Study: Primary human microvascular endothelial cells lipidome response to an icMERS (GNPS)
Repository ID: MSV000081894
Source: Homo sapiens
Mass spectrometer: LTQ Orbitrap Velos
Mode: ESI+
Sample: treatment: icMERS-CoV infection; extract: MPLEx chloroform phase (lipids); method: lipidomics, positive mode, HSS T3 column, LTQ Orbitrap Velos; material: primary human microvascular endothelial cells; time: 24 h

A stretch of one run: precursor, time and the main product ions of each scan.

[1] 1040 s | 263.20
(83.0972,22);(97.0779,66)
(109.1026,82);(123.1020,176)
(125.1346,25);(132.1540,53)
(135.1069,168);(137.1639,50)
(141.1635,44);(147.1441,42)
(149.1469,208);(151.1038,170)
(161.2113,113);(163.1247,161)
(165.1395,126);(175.0974,320)
(177.1851,62);(179.2253,154)
(189.1575,162);(191.1914,40)
(192.1167,12);(193.2211,78)
(201.0285,11);(203.1919,65)
(205.2127,68);(207.2357,82)
(217.2260,50);(219.2662,40)
(221.1807,39);(245.2269,1000)
(246.2542,35)

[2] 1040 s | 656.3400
(109.1004,75);(114.0479,60)
(149.8185,58);(173.7982,52)
(174.0957,60);(199.1318,389)
(215.1277,79);(218.2349,65)
(246.2565,52);(255.2309,93)
(285.1951,54);(300.7430,51)
(314.1219,56);(369.1845,137)
(370.1851,164);(441.1537,58)
(456.2810,54);(543.1902,120)
(544.1935,418);(599.2482,153)
(600.2540,1000);(611.3265,131)
(612.3278,79)

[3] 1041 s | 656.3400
(199.2151,16);(463.3406,22)
(469.2347,11);(518.4717,13)
(544.3771,40);(562.3969,10)
(571.5428,22);(579.5273,10)
(580.5593,39);(582.5010,10)
(587.5264,15);(593.4935,36)
(596.6644,14);(597.8279,14)
(598.5212,20);(599.4984,58)
(600.3448,344);(601.3574,15)
(603.4568,12);(605.5702,30)
(610.4051,16);(611.4127,59)
(612.4570,40);(621.4356,50)
(637.6421,18);(638.6782,148)
(639.3918,1000);(648.1492,27)

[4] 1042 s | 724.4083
(95.0846,46);(111.0434,50)
(113.0592,36);(115.0748,41)
(115.1325,26);(121.9468,27)
(131.0563,35);(131.0701,47)
(133.0853,225);(171.1376,275)
(171.1618,32);(177.1107,45)
(184.0720,81);(191.0554,35)
(255.2314,1000);(286.2851,28)
(290.7888,31);(310.3566,30)
(325.9492,36);(367.2052,34)
(378.4550,33);(426.1752,31)
(473.8052,29);(517.1650,32)
(543.6649,30);(555.6425,31)
(556.3362,33);(626.5496,34)

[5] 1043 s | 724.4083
(171.0354,86);(255.3005,1000)
(256.3186,274);(298.2787,80)
(364.3794,133);(473.9628,58)
(518.1753,51);(539.5113,227)
(540.9838,65);(562.0170,75)
(585.2481,53);(598.5820,75)
(604.5291,69);(606.5045,75)
(619.1092,59);(628.1069,56)
(637.6411,109);(638.4662,65)
(641.6188,69);(650.0910,52)
(660.4086,53);(661.5049,163)
(666.4069,85);(671.6779,108)
(672.9138,78);(682.0339,49)
(688.4510,123);(689.5716,186)
(694.5736,510);(695.4329,67)
(705.8231,98);(706.5645,332)
(707.5295,634);(708.2614,52)
(715.9710,908);(716.5917,265)

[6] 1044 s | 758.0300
(184.0969,84);(255.1732,290)
(281.2879,143);(282.3162,124)
(283.2460,77);(314.7324,76)
(325.1585,68);(340.0590,461)
(355.1246,81);(503.1782,187)
(531.5939,68);(551.4357,67)
(569.6390,87);(573.6627,157)
(631.5778,72);(645.5729,129)
(646.6716,217);(659.6031,90)
(684.5917,101);(695.5732,86)
(697.7892,67);(698.6600,70)
(699.7662,112);(700.6930,81)
(705.5373,81);(712.2762,75)
(713.4489,163);(714.6712,83)
(721.4655,118);(722.5430,732)
(723.4399,81);(739.8511,234)
(740.7233,1000);(741.6616,326)
(749.2959,76);(750.4706,69)

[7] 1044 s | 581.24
(147.1166,11);(239.0466,17)
(295.1088,11);(337.0229,73)
(393.0855,164);(469.1168,79)
(525.1790,630);(526.1827,14)
(581.2411,1000)

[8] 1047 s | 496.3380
(104.1078,59);(184.0556,334)
(478.3738,1000);(479.3861,115)

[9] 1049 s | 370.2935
(95.0849,122);(97.1016,68)
(121.0643,454);(123.1170,93)
(133.0849,196);(135.0807,76)
(149.0586,262);(149.0958,106)
(165.0907,716);(170.1355,80)
(209.1165,93);(212.1706,65)
(221.9210,63);(227.1273,1000)
(281.2477,130);(328.0811,94)
(335.2921,223);(352.3202,262)

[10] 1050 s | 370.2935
(212.1731,10);(227.0916,896)
(241.2206,16);(247.2790,20)
(248.1707,29);(257.1581,18)
(269.1764,14);(297.2582,13)
(307.2729,21);(310.2597,48)
(312.3043,18);(314.2900,60)
(315.2263,45);(324.2419,23)
(325.3460,50);(326.3656,16)
(327.6922,13);(328.3906,24)
(334.2659,34);(335.2935,40)
(342.2656,21);(353.2694,1000)
(355.0435,11)

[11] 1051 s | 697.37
(305.3286,49);(340.0298,41)
(349.2845,20);(355.2464,32)
(447.3336,18);(465.2965,20)
(509.4066,19);(511.4417,23)
(512.5403,49);(565.4243,129)
(577.6944,31);(590.3168,25)
(591.2305,360);(592.3593,22)
(595.3691,22);(599.6031,80)
(610.4730,44);(611.4359,22)
(621.6108,36);(622.3495,25)
(623.5294,27);(637.4358,150)
(638.6551,88);(639.3923,1000)
(640.5040,44);(652.5336,28)
(653.3709,25);(661.3721,24)
(666.9664,28);(667.6914,32)
(669.5253,72);(677.7918,19)
(678.8535,48);(679.6624,179)
(680.4770,188);(688.8099,105)

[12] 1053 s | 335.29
(95.1220,33);(109.0924,55)
(111.0889,22);(123.1420,117)
(135.1456,25);(147.1753,22)
(149.0552,34);(151.1825,43)
(161.1246,26);(163.0770,22)
(175.1732,25);(177.2038,59)
(179.2299,38);(183.1750,23)
(189.1035,46);(191.2339,40)
(195.1182,53);(205.0706,32)
(207.2003,42);(209.1819,62)
(223.2111,45);(233.2240,52)
(235.2056,38);(237.1934,69)
(249.2495,48);(251.1542,53)
(265.1923,57);(275.2208,37)
(277.1484,75);(279.2303,127)
(289.2346,69);(293.0904,22)
(299.3177,104);(307.3026,54)
(317.2602,1000);(318.3886,47)

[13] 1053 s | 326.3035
(95.0850,11);(97.1006,11)
(109.1009,13);(111.1162,9)
(123.1165,12);(281.2834,8)
(284.2943,163);(291.2676,12)
(298.3097,788);(308.2936,14)
(309.2771,9);(326.3048,1000)

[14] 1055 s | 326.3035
(154.1296,23);(183.0831,280)
(184.1504,10);(193.2289,14)
(199.1800,12);(207.0996,12)
(213.2058,15);(225.2782,12)
(228.2627,27);(251.0728,15)
(256.1664,14);(266.2836,12)
(267.2042,17);(268.2909,15)
(269.2137,20);(270.2011,37)
(273.3206,22);(280.3207,22)
(281.2469,29);(284.2690,107)
(290.3241,22);(291.2369,67)
(294.2208,14);(298.3346,1000)
(299.2899,40);(308.2826,344)
(309.2624,354)

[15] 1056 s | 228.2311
(59.9036,11);(97.1114,22)
(115.1221,19);(127.0901,25)
(129.1366,10);(137.1659,21)
(139.1052,16);(147.1791,18)
(153.1840,12);(155.1604,34)
(170.1828,86);(175.1495,459)
(186.1626,19);(192.1324,41)
(193.2106,909);(210.2018,293)
(211.1685,1000);(213.0707,11)

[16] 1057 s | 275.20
(95.1274,20);(107.0488,88)
(109.1351,89);(111.1345,21)
(134.9698,127);(136.1707,11)
(149.0678,243);(151.1753,69)
(153.1391,79);(159.0989,18)
(161.0894,15);(163.1570,108)
(165.1918,26);(173.1381,41)
(175.1302,12);(177.0977,183)
(179.1955,32);(187.0606,69)
(189.2401,66);(191.1147,548)
(193.2284,25);(201.0502,88)
(203.2296,115);(205.1310,521)
(215.1691,43);(217.2608,80)
(219.0536,205);(229.0878,39)
(231.2387,42);(233.0988,76)
(239.2213,48);(247.1218,70)
(257.2224,1000);(258.1917,61)
(265.7649,18);(275.1999,774)

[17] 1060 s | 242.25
(70.9795,16);(100.0883,18)
(107.0869,11);(122.1307,22)
(127.1183,30);(137.1827,29)
(138.9579,18);(155.1082,15)
(157.2005,17);(167.0797,28)
(169.2015,35);(173.0843,14)
(182.2220,53);(183.1075,33)
(184.1569,94);(186.1847,62)
(187.2047,27);(196.1947,70)
(200.1966,63);(201.0667,33)
(206.1919,167);(207.2450,227)
(214.2567,62);(215.0713,13)
(224.2113,1000);(225.1727,379)
(238.2547,14)

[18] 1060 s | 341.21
(95.0845,26);(107.0488,82)
(109.1000,24);(111.1160,16)
(123.1167,18);(133.0635,16)
(135.0439,17);(135.0801,895)
(138.1276,112);(149.0594,262)
(149.0958,99);(151.0749,336)
(161.0964,34);(163.0742,24)
(163.1114,811);(169.1330,17)
(171.1121,49);(173.0955,35)
(175.1108,56);(177.0901,39)
(179.1065,51);(185.1270,42)
(191.1059,45);(191.1426,81)
(197.1116,17);(201.1267,150)
(219.1374,1000);(257.1547,30)
(284.2945,23);(285.2977,30)
(298.3094,409);(299.3133,156)
(312.3242,31);(313.3288,26)
(323.2003,82);(341.2128,527)

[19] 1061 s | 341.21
(97.1334,15);(107.1352,22)
(135.1314,198);(149.1293,35)
(151.1360,104);(161.1732,36)
(163.1561,108);(169.1745,30)
(171.1205,14);(177.2188,15)
(181.1035,12);(183.2243,11)
(185.1815,29);(189.2383,17)
(191.1825,40);(197.2310,16)
(201.1756,79);(211.1507,37)
(212.1724,34);(215.2594,12)
(219.1489,1000);(225.2121,32)
(229.2264,27);(241.2553,12)
(243.2065,14);(257.3069,24)
(271.2355,20);(281.3330,62)
(283.3365,17);(285.2122,129)
(295.3389,33);(299.2926,61)
(305.3627,35);(312.3762,18)
(313.3108,46);(323.2479,414)

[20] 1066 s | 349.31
(95.0850,447);(97.0643,335)
(97.1006,299);(99.0799,52)
(107.0851,185);(109.1007,1000)
(111.0798,51);(111.1164,382)
(119.0850,119);(121.1008,239)
(123.0800,263);(123.1164,662)
(125.0957,274);(125.1320,124)
(127.1113,197);(133.1005,66)
(135.0802,58);(135.1165,150)
(137.0956,116);(137.1322,371)
(139.1109,78);(147.1164,75)
(149.0594,110);(149.1320,246)
(151.1476,463);(161.1316,52)
(163.1477,114);(165.1632,141)
(167.1423,75);(177.1630,114)
(179.1792,51);(191.1792,109)
(235.2410,71);(240.2674,54)
(291.2662,56);(349.3079,748)

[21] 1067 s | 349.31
(95.1308,89);(109.0911,202)
(119.1246,68);(121.0311,68)
(123.0967,211);(127.1669,35)
(133.1660,59);(135.1413,39)
(149.1193,187);(151.1575,177)
(161.1731,34);(177.2290,48)
(181.2260,39);(187.2194,59)
(193.2201,45);(195.1671,38)
(203.1161,30);(209.2599,36)
(217.2330,28);(221.1851,27)
(223.1419,38);(233.2537,46)
(237.2172,36);(253.2388,29)
(261.2857,30);(265.2981,47)
(279.2628,35);(289.3495,55)
(291.3499,172);(293.2601,73)
(303.3460,60);(305.3241,50)
(313.2939,65);(321.2562,29)
(331.3232,1000);(332.4039,51)

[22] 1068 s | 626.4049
(101.0594,12);(119.0696,14)
(133.0645,52);(133.0846,10)
(135.0800,457);(173.0956,174)
(189.1259,22);(191.1065,43)
(235.1333,35);(253.1432,65)
(255.2313,108);(285.1476,385)
(309.2048,140);(341.2101,1000)
(417.2043,38);(626.4041,13)

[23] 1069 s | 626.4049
(255.2614,20);(285.2202,21)
(309.1338,18);(341.2020,326)
(553.2383,155);(581.2726,15)
(609.2880,1000)

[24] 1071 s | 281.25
(83.1191,25);(95.1261,37)
(109.1136,49);(111.1270,56)
(113.1190,18);(123.0950,94)
(127.0677,34);(133.1280,10)
(141.1318,42);(150.1676,15)
(153.1897,19);(155.1763,64)
(163.2141,30);(165.1739,101)
(169.1751,84);(177.2151,32)
(179.1723,91);(181.2135,25)
(183.1816,101);(195.1184,23)
(197.1772,112);(205.1573,77)
(206.1763,45);(207.1659,221)
(221.1382,29);(225.1877,80)
(235.2547,386);(245.2344,223)
(253.2729,15);(263.2428,1000)
(264.2581,221)

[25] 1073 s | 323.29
(109.0584,77);(113.1517,20)
(123.1100,151);(127.1001,31)
(137.1069,42);(149.1535,23)
(151.1292,53);(153.0814,20)
(165.1830,68);(169.2176,24)
(181.1944,50);(183.0875,20)
(193.2182,44);(197.2238,22)
(201.2273,19);(203.2154,20)
(205.2346,26);(207.2302,33)
(209.2113,23);(211.1921,44)
(221.1855,41);(223.2471,26)
(225.2205,24);(235.1687,32)
(237.1511,23);(239.1454,46)
(247.2664,38);(249.1926,30)
(253.1453,47);(263.3158,29)
(265.2495,112);(267.1895,92)
(277.3223,40);(279.1686,25)
(287.2762,209);(305.2725,1000)

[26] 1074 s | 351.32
(135.1731,21);(137.1434,38)
(149.1838,37);(151.1691,153)
(183.0216,17);(187.1375,21)
(189.2397,14);(191.2013,116)
(193.2389,29);(207.2135,22)
(225.1956,28);(227.2417,22)
(229.1673,47);(231.2545,13)
(237.2957,16);(239.2095,18)
(245.2350,14);(249.2357,16)
(263.2292,20);(267.2495,21)
(275.3003,27);(277.2699,23)
(281.1988,18);(291.3394,22)
(293.2484,38);(295.2328,51)
(305.2504,27);(306.3810,16)
(307.3464,13);(309.3346,25)
(315.3838,225);(316.2889,31)
(323.3334,16);(333.3094,1000)
(334.2715,61);(335.3813,21)

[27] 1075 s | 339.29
(123.1206,28);(127.1321,11)
(140.1425,14);(149.0747,13)
(163.1546,15);(169.1429,25)
(179.2239,20);(191.2181,19)
(197.2323,13);(209.2523,19)
(213.0920,14);(227.1322,31)
(235.2691,11);(239.1086,11)
(247.2410,15);(251.2806,11)
(255.3012,15);(261.3276,15)
(263.2489,32);(265.2354,50)
(266.2597,14);(269.2229,29)
(279.2037,49);(281.2370,37)
(283.1839,180);(285.3570,17)
(293.2716,289);(294.2155,17)
(297.3399,16);(303.3393,74)
(304.3344,21);(307.3186,18)
(311.2168,19);(321.3048,1000)
(322.3223,81)

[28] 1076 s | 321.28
(109.1421,68);(111.1448,37)
(123.1095,94);(135.1524,29)
(137.1656,68);(139.1367,31)
(149.0874,80);(151.1804,96)
(163.0952,72);(165.0771,85)
(175.1848,32);(177.2137,101)
(179.1482,57);(181.1395,67)
(191.1463,44);(207.2259,39)
(209.2050,806);(210.2333,44)
(219.2180,58);(220.0800,66)
(221.1620,36);(223.1827,61)
(233.2045,29);(237.1845,81)
(245.2901,39);(247.2559,55)
(249.3091,36);(261.2695,60)
(263.2623,147);(265.2007,158)
(275.2949,84);(279.3319,58)
(285.3162,124);(293.2970,47)
(303.2702,1000);(304.3100,123)

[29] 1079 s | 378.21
(97.1309,124);(99.0884,140)
(111.0943,108);(113.1529,93)
(115.1448,143);(151.1702,70)
(157.0784,53);(159.2024,37)
(195.1848,47);(207.1928,36)
(210.1905,58);(227.2012,63)
(231.1763,53);(238.2027,57)
(248.2680,72);(252.2043,109)
(266.2686,77);(275.2070,54)
(276.3134,96);(295.3247,42)
(302.1954,44);(304.1910,80)
(305.1419,59);(318.2525,57)
(321.3026,93);(322.3011,102)
(332.3747,83);(333.3690,104)
(335.0873,65);(336.3190,48)
(343.3085,65);(346.3465,48)
(360.3954,1000);(361.3405,691)
(363.2866,76);(370.2854,45)

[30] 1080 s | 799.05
(255.2262,1000);(256.2716,159)
(283.2745,115);(371.2140,94)
(385.2180,89);(429.3553,128)
(442.2131,90);(460.3618,110)
(485.4860,131);(559.5664,115)
(591.6181,204);(613.7346,144)
(631.4974,149);(655.5673,131)
(656.7444,118);(658.8483,88)
(659.4913,641);(686.6639,97)
(694.1725,106);(696.2277,87)
(701.7911,89);(711.5948,156)
(739.5962,517);(740.5378,124)
(744.2906,117);(753.5330,268)
(754.6951,251);(763.6480,244)
(764.5791,163);(766.9171,101)
(772.7861,128);(780.9816,357)
(781.7639,889);(782.6182,538)
(790.2132,154);(790.9897,218)

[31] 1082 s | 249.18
(57.0257,17);(69.0843,35)
(71.0892,20);(81.1103,42)
(95.1087,80);(97.1165,21)
(109.1198,269);(119.0963,18)
(121.1264,33);(123.1433,239)
(125.1506,17);(127.1524,44)
(135.0862,287);(141.1679,18)
(147.1291,25);(151.1812,310)
(161.1714,285);(163.1832,197)
(165.1429,305);(175.1283,439)
(176.2070,57);(179.1657,267)
(187.1573,41);(189.1332,70)
(191.1860,156);(192.2472,16)
(193.1902,391);(203.1381,95)
(205.2208,58);(213.2715,21)
(215.1133,11);(221.2465,82)
(231.1923,1000);(232.2457,34)

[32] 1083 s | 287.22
(95.1235,96);(121.1227,31)
(125.1395,70);(135.0755,273)
(147.1496,30);(149.1304,225)
(157.0980,43);(159.2039,27)
(161.1567,118);(165.1816,213)
(175.1169,144);(176.0279,23)
(177.1830,212);(185.9673,23)
(187.2025,31);(189.1808,189)
(191.1544,118);(193.2208,26)
(196.9398,36);(199.0780,29)
(201.2386,73);(203.1803,513)
(205.2038,54);(213.1604,104)
(217.2148,424);(227.2015,137)
(229.2482,169);(231.2441,554)
(232.0602,28);(241.2059,55)
(243.2785,73);(245.2798,144)
(259.3175,142);(267.3112,22)
(269.2399,1000);(270.3046,164)

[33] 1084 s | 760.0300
(184.0824,209);(227.2560,146)
(281.1502,71);(307.2064,40)
(309.3144,293);(339.9844,173)
(342.0927,92);(457.1320,47)
(503.2355,47);(544.7838,61)
(547.3080,226);(567.1946,43)
(574.2143,40);(575.5159,83)
(593.5007,101);(608.8531,42)
(647.5250,127);(648.4897,76)
(661.8053,41);(671.5069,42)
(675.4592,198);(699.0999,65)
(700.4099,51);(703.0823,51)
(708.1749,110);(714.5344,41)
(721.6166,51);(722.6702,46)
(724.5236,73);(725.5742,88)
(730.1181,795);(741.4937,181)
(742.5812,298);(743.5135,1000)
(751.2078,251);(752.0319,838)

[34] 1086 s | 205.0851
(105.0972,12);(109.1464,47)
(135.0984,171);(137.0630,20)
(145.1044,29);(149.0862,1000)
(161.1796,14);(163.1220,145)
(164.0813,63);(187.2120,140)

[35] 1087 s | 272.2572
(62.0375,396);(254.2829,183)
(255.2384,1000)

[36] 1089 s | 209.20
(107.0865,27);(121.1373,65)
(135.1685,47);(137.0619,17)
(149.0163,628);(151.1405,47)
(153.0798,62);(163.1406,74)
(166.9958,366);(173.2115,31)
(181.2140,120);(182.2304,161)
(191.0740,1000);(192.0552,18)

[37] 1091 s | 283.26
(71.0876,21);(95.0728,55)
(98.9933,26);(109.0412,61)
(113.1432,26);(121.1505,15)
(123.1329,95);(127.0832,17)
(129.1155,31);(135.1237,53)
(137.1628,117);(139.1286,30)
(141.1161,40);(149.1802,32)
(153.1424,23);(155.1395,52)
(157.2032,22);(163.1416,60)
(171.1405,16);(177.1469,56)
(183.2229,24);(185.2200,17)
(191.1892,42);(195.1989,27)
(199.1969,25);(205.2397,17)
(209.1531,47);(213.1508,29)
(223.2113,23);(225.2421,48)
(227.1457,79);(239.1713,39)
(241.1991,25);(247.2359,422)
(265.2010,1000);(266.2741,36)

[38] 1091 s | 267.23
(95.0850,111);(97.1006,52)
(107.0848,21);(109.1007,134)
(111.1165,49);(113.0592,93)
(121.1007,36);(123.0802,37)
(123.1164,151);(125.1321,19)
(135.1166,20);(137.0956,43)
(137.1321,200);(141.0906,61)
(151.1113,41);(151.1477,120)
(155.1063,71);(161.1318,26)
(163.1478,29);(165.1268,84)
(165.1633,77);(169.0857,24)
(169.1220,20);(179.1427,82)
(179.1785,23);(183.1375,255)
(191.1790,68);(193.1584,36)
(197.1533,50);(209.1892,23)
(211.1684,23);(221.2260,87)
(231.2098,81);(249.2206,347)
(249.2573,34);(267.2311,1000)

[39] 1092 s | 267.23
(69.0904,17);(83.1048,20)
(109.1224,68);(113.1388,17)
(121.0568,15);(123.1546,113)
(127.1264,24);(137.1145,89)
(139.1710,18);(141.1670,36)
(149.1828,19);(151.1378,107)
(155.1958,41);(161.1556,16)
(163.1906,28);(169.2163,57)
(175.1479,16);(177.2068,14)
(179.1607,56);(181.2139,19)
(183.1273,174);(191.1947,44)
(193.1871,38);(197.1045,57)
(207.1325,27);(209.2198,38)
(211.1805,60);(221.2543,201)
(225.2459,18);(231.1901,188)
(249.2188,1000);(250.1246,13)

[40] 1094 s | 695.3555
(171.0527,14);(227.1657,13)
(228.2636,22);(239.1761,17)
(325.2030,15);(440.3945,16)
(455.0924,22);(507.2830,38)
(552.5527,14);(559.4721,15)
(561.4747,16);(565.3013,15)
(577.2135,19);(582.4188,27)
(583.4940,20);(595.3323,14)
(603.0274,18);(607.5217,15)
(621.5832,17);(623.5264,16)
(633.5308,27);(635.5097,22)
(637.3967,61);(639.4628,30)
(643.0165,15);(649.6538,22)
(650.6243,20);(651.4793,32)
(657.0116,28);(663.5468,17)
(665.3513,64);(673.0557,14)
(677.5195,146);(678.5200,106)
(686.6312,1000);(687.6351,41)
